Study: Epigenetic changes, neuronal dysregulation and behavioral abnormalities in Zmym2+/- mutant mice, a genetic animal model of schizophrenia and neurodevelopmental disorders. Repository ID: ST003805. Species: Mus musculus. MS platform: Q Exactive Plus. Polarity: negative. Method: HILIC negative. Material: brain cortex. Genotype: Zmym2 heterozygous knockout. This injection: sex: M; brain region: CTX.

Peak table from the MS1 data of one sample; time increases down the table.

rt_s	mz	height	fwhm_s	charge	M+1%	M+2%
163	105.019	1.9e5	9	-	-	-
163	434.300	1.1e5	14	-	-	-
164	101.024	1.1e6	4	1	5	-
164	366.110	4.9e5	8	-	-	-
164	225.062	2.9e5	11	-	-	-
164	173.018	1.3e5	8	-	-	-
164	118.023	1.3e5	6	-	-	-
164	241.092	9.4e5	17	1	13	-
164	131.066	8.3e5	2	-	-	-
164	178.824	7.2e5	11	1	9	-
164	113.024	6.7e5	11	-	-	-
164	76.970	6.2e5	3	-	-	-
164	179.291	2.4e5	11	-	-	-
164	79.019	1.6e5	4	-	-	-
164	73.126	1.1e5	9	-	-	-
164	85.030	1.1e6	10	-	-	-
164	179.287	4.5e5	11	-	-	-
164	116.035	2.8e5	14	-	-	-
164	130.057	1.5e5	3	-	-	-
164	582.377	1.2e5	9	-	-	-
165	163.050	2.4e5	9	-	-	-
165	75.009	2.7e5	8	-	-	-
165	123.009	1.2e5	7	-	-	-
165	131.059	2.6e5	11	-	-	-
166	179.081	2.2e5	9	-	-	-
166	299.088	3.4e5	17	-	-	-
166	147.030	1.5e5	3	-	-	-
166	182.029	1.3e5	2	-	-	-
166	284.117	6.2e5	17	1	17	-
166	98.025	2.1e5	9	-	-	-
167	135.000	1.3e5	5	-	-	-
167	310.126	4.2e5	7	-	-	-
167	747.521	4.2e5	3	1	48	-
167	179.073	1.4e5	6	-	-	-
168	528.310	1.2e6	5	1	41	-
168	502.294	1.6e5	4	-	-	-
168	464.316	3.5e5	4	-	-	-
169	462.299	7.4e5	4	1	27	-
169	89.037	2.9e5	10	-	-	-
169	301.106	2.1e5	3	-	-	-
169	299.109	5.0e5	4	-	-	-
169	283.030	2.6e5	9	-	-	-
169	279.164	1.4e5	2	-	-	-
169	333.070	1.3e5	3	-	-	-
169	132.067	1.2e5	10	-	-	-
169	476.279	1.8e5	4	-	-	-
170	261.132	3.4e5	8	-	-	-
170	130.067	1.4e5	2	-	-	-
170	523.271	1.3e5	8	-	-	-
170	335.068	1.2e5	3	-	-	-
170	125.024	1.0e6	1	-	-	-
170	450.263	1.6e5	5	-	-	-
170	182.029	1.1e5	2	-	-	-
170	364.232	6.1e5	16	-	-	-
170	436.284	5.6e5	5	1	33	-
170	263.132	3.4e5	3	1	16	-
170	97.028	3.1e5	7	-	-	-
170	390.269	3.1e5	3	1	29	-
170	434.238	1.2e5	3	-	-	-
171	76.970	7.3e5	6	-	-	-
171	392.202	3.7e5	6	-	-	-
171	453.282	6.2e5	5	1	24	-
171	73.029	3.6e5	4	-	-	-
171	388.253	3.5e5	3	-	-	-
171	418.200	1.5e5	3	-	-	-
171	654.342	1.2e5	5	-	-	-
171	410.238	1.2e6	3	1	25	-
171	279.128	6.2e5	4	1	18	-
171	94.981	5.5e5	8	-	-	-
171	284.111	1.5e5	7	-	-	-
171	430.149	1.3e5	9	-	-	-
172	90.045	3.8e5	9	-	-	-
172	88.121	1.4e5	12	-	-	-
172	362.238	5.4e5	3	1	24	-
172	182.012	1.1e5	3	-	-	-
172	76.970	8.0e5	2	-	-	-
173	149.995	2.7e5	17	-	-	-
173	95.997	4.4e5	25	-	-	-
173	97.988	1.1e6	10	-	-	-
173	269.088	1.2e5	6	-	-	-
173	435.289	1.1e6	4	1	27	-
173	451.284	5.5e5	4	-	-	-
173	305.216	1.7e5	3	-	-	-
174	116.067	1.8e5	3	-	-	-
174	127.015	1.6e5	12	-	-	-
174	75.009	1.4e5	2	-	-	-
174	291.200	2.6e5	3	1	24	-
174	98.025	1.7e5	6	-	-	-
174	339.201	1.3e5	3	-	-	-
174	265.103	3.2e5	16	-	-	-
174	184.025	1.8e5	8	-	-	-
175	73.029	3.0e5	3	-	-	-
175	173.018	2.4e5	10	-	-	-
175	130.087	6.6e5	1	-	-	-
175	277.185	2.9e5	4	-	-	-
175	449.268	2.9e5	3	-	-	-
175	589.218	1.7e5	5	-	-	-
175	182.013	1.3e5	4	-	-	-
175	423.252	6.8e5	4	1	23	4
175	433.273	4.3e5	3	1	27	-
